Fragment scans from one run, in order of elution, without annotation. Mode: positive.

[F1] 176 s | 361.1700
mass: 361.166 h: 100
mass: 148.073 h: 21
mass: 233.127 h: 8
mass: 234.110 h: 6
mass: 218.079 h: 6
mass: 147.081 h: 5
mass: 90.115 h: 5
mass: 179.873 h: 5
mass: 81.117 h: 5

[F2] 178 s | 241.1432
mass: 205.123 h: 100
mass: 121.065 h: 66
mass: 187.112 h: 58
mass: 241.142 h: 57
mass: 177.127 h: 48
mass: 223.133 h: 45
mass: 81.070 h: 41
mass: 169.102 h: 40
mass: 159.117 h: 37
mass: 145.101 h: 32
mass: 93.070 h: 25
mass: 91.054 h: 14
mass: 107.049 h: 13
mass: 163.113 h: 13
mass: 83.049 h: 12
mass: 111.044 h: 12
mass: 71.049 h: 10
mass: 167.143 h: 10

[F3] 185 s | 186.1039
mass: 186.104 h: 100
mass: 84.960 h: 11
mass: 88.022 h: 7
mass: 168.138 h: 6
mass: 143.085 h: 2
mass: 102.970 h: 2
mass: 135.008 h: 2
mass: 171.081 h: 2
mass: 153.050 h: 2
mass: 73.012 h: 2
mass: 163.115 h: 1
mass: 86.978 h: 1

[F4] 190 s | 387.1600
mass: 180.102 h: 100
mass: 166.087 h: 14
mass: 208.097 h: 14
mass: 181.105 h: 13
mass: 305.186 h: 8
mass: 245.166 h: 4

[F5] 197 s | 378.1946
mass: 215.180 h: 100
mass: 216.184 h: 10
mass: 133.102 h: 6
mass: 261.183 h: 5
mass: 159.116 h: 4

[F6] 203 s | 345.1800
mass: 327.168 h: 100
mass: 345.177 h: 82
mass: 190.084 h: 28
mass: 178.084 h: 8
mass: 328.172 h: 8
mass: 202.084 h: 7
mass: 327.133 h: 7
mass: 133.102 h: 5
mass: 93.070 h: 5

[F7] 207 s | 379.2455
mass: 299.125 h: 100
mass: 379.247 h: 99
mass: 259.133 h: 78
mass: 253.159 h: 42
mass: 361.107 h: 15
mass: 199.111 h: 14
mass: 219.782 h: 11
mass: 297.186 h: 11
mass: 286.872 h: 11
mass: 254.165 h: 11
mass: 114.860 h: 10
mass: 155.086 h: 10
mass: 140.180 h: 10
mass: 66.909 h: 10

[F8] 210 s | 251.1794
mass: 251.182 h: 100
mass: 195.116 h: 52
mass: 209.133 h: 16
mass: 145.102 h: 14
mass: 233.154 h: 11
mass: 157.101 h: 9
mass: 187.148 h: 9
mass: 191.105 h: 9
mass: 232.930 h: 9
mass: 205.158 h: 8
mass: 131.086 h: 8
mass: 196.121 h: 8
mass: 95.086 h: 8
mass: 105.070 h: 7
mass: 85.029 h: 7
mass: 81.070 h: 7

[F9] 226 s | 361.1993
mass: 319.189 h: 100
mass: 320.193 h: 42
mass: 361.201 h: 33
mass: 343.151 h: 4

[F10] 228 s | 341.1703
mass: 341.171 h: 100
mass: 126.091 h: 9
mass: 119.086 h: 5
mass: 271.979 h: 4
mass: 54.893 h: 4
mass: 52.054 h: 3

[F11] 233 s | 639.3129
mass: 345.156 h: 100
mass: 224.066 h: 84
mass: 212.066 h: 52
mass: 389.145 h: 48
mass: 514.230 h: 44
mass: 470.240 h: 18
mass: 346.159 h: 14
mass: 639.317 h: 6
mass: 345.117 h: 5

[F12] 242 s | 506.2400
mass: 483.226 h: 100
mass: 465.218 h: 30
mass: 171.092 h: 25
mass: 401.203 h: 11
mass: 484.233 h: 7
mass: 419.215 h: 7
mass: 437.224 h: 6
mass: 501.242 h: 6
mass: 383.190 h: 6
mass: 334.674 h: 6
mass: 109.133 h: 5
mass: 411.307 h: 5

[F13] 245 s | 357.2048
mass: 357.205 h: 100
mass: 109.101 h: 8
mass: 159.117 h: 8
mass: 339.234 h: 8
mass: 350.077 h: 7
mass: 105.070 h: 7
mass: 133.101 h: 7
mass: 339.197 h: 7
mass: 214.168 h: 6
mass: 135.081 h: 6
mass: 93.071 h: 6
mass: 145.101 h: 6
mass: 119.086 h: 6
mass: 354.886 h: 5
mass: 155.108 h: 5
mass: 307.235 h: 5
mass: 88.960 h: 5
mass: 149.819 h: 5

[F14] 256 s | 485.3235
mass: 485.322 h: 100
mass: 180.102 h: 12
mass: 81.070 h: 4
mass: 467.315 h: 4
mass: 121.102 h: 3

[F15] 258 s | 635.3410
mass: 331.163 h: 100
mass: 202.083 h: 46
mass: 148.073 h: 18
mass: 327.169 h: 14
mass: 206.079 h: 12
mass: 332.166 h: 12
mass: 204.063 h: 11
mass: 140.068 h: 5

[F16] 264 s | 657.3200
mass: 353.145 h: 100
mass: 226.045 h: 36
mass: 228.062 h: 20
mass: 180.101 h: 7
mass: 322.392 h: 6
mass: 587.506 h: 6
mass: 369.951 h: 6
mass: 450.050 h: 6
mass: 56.033 h: 4

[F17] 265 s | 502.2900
mass: 502.294 h: 100
mass: 161.097 h: 5
mass: 140.068 h: 5
mass: 116.045 h: 4
mass: 153.854 h: 4
mass: 102.982 h: 4
mass: 178.113 h: 4

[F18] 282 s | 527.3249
mass: 342.218 h: 100
mass: 384.229 h: 32
mass: 402.239 h: 24
mass: 388.223 h: 11
mass: 150.091 h: 8
mass: 328.200 h: 8
mass: 467.303 h: 7
mass: 343.218 h: 7
mass: 486.788 h: 7
mass: 91.911 h: 6
mass: 293.353 h: 6
mass: 166.088 h: 6
mass: 397.184 h: 6
mass: 260.065 h: 6

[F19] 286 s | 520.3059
mass: 520.304 h: 100
mass: 416.696 h: 8
mass: 361.857 h: 7
mass: 155.979 h: 7
mass: 185.031 h: 6
mass: 220.922 h: 5
mass: 53.918 h: 5
mass: 68.956 h: 5

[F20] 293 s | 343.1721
mass: 240.232 h: 100
mass: 297.167 h: 12
mass: 343.173 h: 12

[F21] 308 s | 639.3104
mass: 224.066 h: 100
mass: 335.134 h: 74
mass: 347.134 h: 27
mass: 212.066 h: 23
mass: 337.149 h: 21
mass: 313.152 h: 13
mass: 315.168 h: 10
mass: 210.050 h: 7

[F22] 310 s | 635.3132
mass: 349.144 h: 100
mass: 367.155 h: 24
mass: 224.059 h: 19
mass: 331.135 h: 18
mass: 510.228 h: 13
mass: 456.218 h: 9
mass: 350.147 h: 8
mass: 242.071 h: 7
mass: 385.145 h: 6

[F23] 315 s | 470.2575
mass: 447.242 h: 100
mass: 429.231 h: 30
mass: 448.245 h: 14
mass: 171.138 h: 6
mass: 430.234 h: 5

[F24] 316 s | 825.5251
mass: 435.248 h: 100
mass: 413.266 h: 22
mass: 436.252 h: 14

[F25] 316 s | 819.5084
mass: 447.242 h: 100
mass: 429.230 h: 33
mass: 448.245 h: 13

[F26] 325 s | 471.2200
mass: 435.248 h: 100
mass: 80.948 h: 59
mass: 447.242 h: 20
mass: 465.252 h: 14
mass: 413.267 h: 14
mass: 436.252 h: 12
mass: 448.246 h: 9
mass: 466.259 h: 6
mass: 429.232 h: 6

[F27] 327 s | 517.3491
mass: 517.347 h: 100
mass: 315.193 h: 9
mass: 285.186 h: 8
mass: 91.912 h: 7
mass: 457.241 h: 6
mass: 320.234 h: 5
mass: 74.910 h: 5
mass: 57.021 h: 5
mass: 93.069 h: 5
mass: 68.064 h: 4

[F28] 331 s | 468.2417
mass: 445.226 h: 100
mass: 427.214 h: 33
mass: 80.948 h: 24
mass: 184.073 h: 22
mass: 433.233 h: 19
mass: 446.230 h: 11
mass: 428.221 h: 5

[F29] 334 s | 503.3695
mass: 503.373 h: 100
mass: 435.249 h: 15
mass: 98.968 h: 3
mass: 147.972 h: 3
mass: 93.869 h: 2
mass: 74.876 h: 2

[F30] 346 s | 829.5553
mass: 437.264 h: 100
mass: 436.252 h: 16
mass: 438.267 h: 15
mass: 435.250 h: 6

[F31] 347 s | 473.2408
mass: 80.948 h: 100
mass: 82.945 h: 31
mass: 449.258 h: 13
mass: 437.262 h: 12
mass: 432.254 h: 4
mass: 450.262 h: 4
mass: 436.252 h: 4

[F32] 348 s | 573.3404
mass: 202.084 h: 100
mass: 315.168 h: 54
mass: 327.168 h: 28
mass: 148.073 h: 24
mass: 146.058 h: 17
mass: 573.344 h: 8

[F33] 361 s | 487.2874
mass: 487.284 h: 100
mass: 395.115 h: 7
mass: 91.913 h: 7
mass: 260.775 h: 7
mass: 431.286 h: 6
mass: 363.708 h: 5
mass: 138.122 h: 5
mass: 126.106 h: 5
mass: 80.948 h: 5

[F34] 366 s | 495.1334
mass: 359.160 h: 100
mass: 184.073 h: 42
mass: 407.375 h: 9
mass: 269.951 h: 8
mass: 95.895 h: 8
mass: 58.020 h: 6

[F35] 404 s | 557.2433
mass: 421.269 h: 100
mass: 90.977 h: 46
mass: 489.256 h: 23
mass: 557.237 h: 9
mass: 148.958 h: 7
mass: 290.858 h: 7
mass: 113.056 h: 6
mass: 302.918 h: 6
mass: 346.042 h: 6
mass: 144.935 h: 6
mass: 89.059 h: 5

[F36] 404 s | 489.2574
mass: 421.270 h: 100
mass: 90.977 h: 37
mass: 489.250 h: 19
mass: 422.279 h: 7
mass: 192.957 h: 7
mass: 370.318 h: 6
mass: 193.871 h: 5
mass: 240.207 h: 5
mass: 134.160 h: 5
mass: 109.101 h: 5
mass: 182.892 h: 5
mass: 156.069 h: 5
mass: 64.065 h: 5
mass: 184.215 h: 5

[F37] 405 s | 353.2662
mass: 353.265 h: 100
mass: 90.977 h: 4
mass: 99.105 h: 3
mass: 67.884 h: 2

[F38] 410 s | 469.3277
mass: 469.329 h: 100
mass: 155.011 h: 10
mass: 89.060 h: 3
mass: 449.391 h: 3
mass: 52.075 h: 2
mass: 65.012 h: 2

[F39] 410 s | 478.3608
mass: 478.361 h: 100
mass: 437.301 h: 15
mass: 80.948 h: 2
mass: 90.977 h: 2
mass: 230.830 h: 2
mass: 93.989 h: 1
mass: 275.745 h: 1
mass: 78.880 h: 1

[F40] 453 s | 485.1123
mass: 485.113 h: 100
mass: 321.276 h: 14
mass: 187.036 h: 5
mass: 64.978 h: 4
mass: 227.231 h: 3
mass: 127.127 h: 3
mass: 81.105 h: 2

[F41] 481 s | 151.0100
mass: 87.004 h: 100
mass: 88.004 h: 84
mass: 113.964 h: 31
mass: 97.010 h: 27
mass: 131.975 h: 19
mass: 115.964 h: 10
mass: 96.010 h: 9
mass: 111.021 h: 8
mass: 99.014 h: 7
mass: 77.999 h: 6
mass: 86.007 h: 5
mass: 78.999 h: 4
mass: 69.045 h: 4

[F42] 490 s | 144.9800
mass: 121.966 h: 100
mass: 62.929 h: 20
mass: 103.956 h: 12
mass: 144.982 h: 5

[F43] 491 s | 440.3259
mass: 440.327 h: 100
mass: 158.034 h: 18
mass: 90.977 h: 13
mass: 305.282 h: 9
mass: 158.964 h: 3
mass: 238.829 h: 3
mass: 248.923 h: 2
mass: 60.902 h: 2
mass: 54.000 h: 2

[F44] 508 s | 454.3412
mass: 454.342 h: 100
mass: 172.049 h: 17
mass: 305.280 h: 10
mass: 213.088 h: 2
mass: 326.366 h: 1
mass: 371.782 h: 1
mass: 100.036 h: 1
mass: 177.964 h: 1
mass: 83.969 h: 1
mass: 75.978 h: 1

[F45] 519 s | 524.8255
mass: 184.889 h: 100
mass: 252.876 h: 69
mass: 320.862 h: 46
mass: 150.872 h: 7
mass: 54.915 h: 7
mass: 448.724 h: 7
mass: 270.897 h: 7
mass: 52.917 h: 6

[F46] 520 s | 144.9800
mass: 121.966 h: 100
mass: 62.929 h: 20
mass: 103.956 h: 12
mass: 144.982 h: 5

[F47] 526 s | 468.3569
mass: 468.357 h: 100
mass: 186.065 h: 11
mass: 305.281 h: 10
mass: 184.890 h: 1
mass: 406.693 h: 1
mass: 71.070 h: 1

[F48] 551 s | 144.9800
mass: 121.966 h: 100
mass: 62.929 h: 18
mass: 103.956 h: 12
mass: 144.982 h: 6

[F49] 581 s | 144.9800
mass: 121.966 h: 100
mass: 62.929 h: 17
mass: 103.956 h: 12
mass: 144.982 h: 6

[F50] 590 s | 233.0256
mass: 104.008 h: 100
mass: 87.977 h: 62
mass: 147.014 h: 34
mass: 105.004 h: 9
mass: 119.077 h: 7
mass: 107.903 h: 6
mass: 61.911 h: 6

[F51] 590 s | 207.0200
mass: 115.964 h: 100
mass: 133.975 h: 29
mass: 184.002 h: 11
mass: 165.991 h: 8

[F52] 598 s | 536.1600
mass: 299.061 h: 100
mass: 167.055 h: 40
mass: 149.045 h: 19
mass: 91.058 h: 19
mass: 344.977 h: 15
mass: 281.051 h: 13
mass: 73.047 h: 11
mass: 300.061 h: 10
mass: 263.958 h: 9
mass: 415.037 h: 9
mass: 195.971 h: 8
mass: 239.095 h: 7
mass: 359.030 h: 5
mass: 225.043 h: 5
mass: 223.064 h: 4

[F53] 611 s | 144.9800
mass: 121.966 h: 100
mass: 62.929 h: 19
mass: 103.956 h: 12
mass: 144.982 h: 7

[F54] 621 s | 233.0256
mass: 104.008 h: 100
mass: 87.977 h: 56
mass: 147.014 h: 25
mass: 228.681 h: 6
mass: 83.348 h: 6
mass: 85.336 h: 5
mass: 86.160 h: 5
mass: 52.760 h: 5

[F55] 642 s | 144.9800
mass: 121.966 h: 100
mass: 62.929 h: 19
mass: 103.956 h: 12
mass: 144.982 h: 6

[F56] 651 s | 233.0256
mass: 104.008 h: 100
mass: 87.977 h: 65
mass: 147.014 h: 11
mass: 105.003 h: 7

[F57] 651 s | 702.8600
mass: 226.952 h: 100
mass: 158.964 h: 86
mass: 90.977 h: 66
mass: 362.928 h: 9
mass: 449.373 h: 7
mass: 601.171 h: 7
mass: 294.937 h: 6
mass: 593.771 h: 6
mass: 119.132 h: 6
mass: 132.957 h: 6
mass: 70.956 h: 6

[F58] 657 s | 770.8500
mass: 226.952 h: 100
mass: 158.964 h: 50
mass: 90.977 h: 48
mass: 91.909 h: 9
mass: 302.866 h: 8
mass: 213.113 h: 8
mass: 183.884 h: 7
mass: 93.078 h: 7
mass: 52.011 h: 5

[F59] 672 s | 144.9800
mass: 121.966 h: 100
mass: 62.930 h: 19
mass: 103.956 h: 11
mass: 144.982 h: 6

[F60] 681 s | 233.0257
mass: 104.008 h: 100
mass: 87.977 h: 43
mass: 147.015 h: 33
mass: 105.004 h: 9
mass: 174.128 h: 7
mass: 91.911 h: 7

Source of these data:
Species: Rattus norvegicus
Mass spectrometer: Q Exactive
Preparation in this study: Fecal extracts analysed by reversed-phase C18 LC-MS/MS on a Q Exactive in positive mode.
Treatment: control diet
Setting: chronic disruption of rhythms
Material: feces
Project: ONR Primary - Rat - fecal
